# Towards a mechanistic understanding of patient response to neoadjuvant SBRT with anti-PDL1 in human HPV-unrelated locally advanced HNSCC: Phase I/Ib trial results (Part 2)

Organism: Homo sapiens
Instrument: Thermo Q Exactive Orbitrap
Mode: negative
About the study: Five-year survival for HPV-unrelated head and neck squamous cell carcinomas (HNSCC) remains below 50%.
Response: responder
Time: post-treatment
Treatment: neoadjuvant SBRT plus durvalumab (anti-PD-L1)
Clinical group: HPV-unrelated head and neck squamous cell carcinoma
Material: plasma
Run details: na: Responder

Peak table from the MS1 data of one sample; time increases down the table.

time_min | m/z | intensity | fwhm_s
3.45 | 122.011 | 3.8e4 | 41
3.45 | 88.005 | 2.5e4 | 5
3.46 | 279.111 | 3.2e4 | 42
3.46 | 391.316 | 2.8e4 | 7
3.47 | 134.058 | 1.2e5 | 41
3.47 | 183.067 | 1.1e5 | 50
3.47 | 212.093 | 8.3e4 | 47
3.47 | 291.111 | 2.7e4 | 3
3.47 | 168.056 | 2.7e4 | 7
3.47 | 255.100 | 2.6e4 | 6
3.47 | 868.606 | 2.5e4 | 2
3.47 | 199.081 | 2.5e4 | 4
3.47 | 228.100 | 1.9e4 | 2
3.48 | 367.261 | 3.2e4 | 15
3.48 | 256.236 | 3.0e4 | 7
3.49 | 583.256 | 4.3e4 | 2
3.49 | 265.148 | 2.6e4 | 7
3.50 | 134.018 | 2.8e4 | 17
3.50 | 289.095 | 2.3e4 | 4
3.52 | 146.054 | 1.1e5 | 48
3.52 | 237.053 | 7.9e4 | 38
3.52 | 190.072 | 5.6e4 | 23
3.52 | 232.037 | 4.4e4 | 16
3.52 | 187.045 | 4.0e4 | 23
3.52 | 176.045 | 3.9e4 | 36
3.52 | 172.070 | 3.8e4 | 5
3.52 | 127.016 | 3.5e4 | 10
3.52 | 186.053 | 2.8e4 | 15
3.52 | 188.033 | 2.7e4 | 11
3.52 | 291.075 | 2.2e4 | 3
3.52 | 195.042 | 2.4e5 | 35
3.52 | 132.038 | 2.2e5 | 46
3.52 | 167.035 | 2.2e5 | 37
3.52 | 128.011 | 2.2e5 | 37
3.52 | 158.035 | 2.1e5 | 36
3.52 | 166.015 | 2.1e5 | 37
3.52 | 169.038 | 2.0e5 | 37
3.52 | 140.024 | 1.8e5 | 37
3.52 | 160.062 | 1.8e5 | 42
3.52 | 180.030 | 1.7e5 | 40
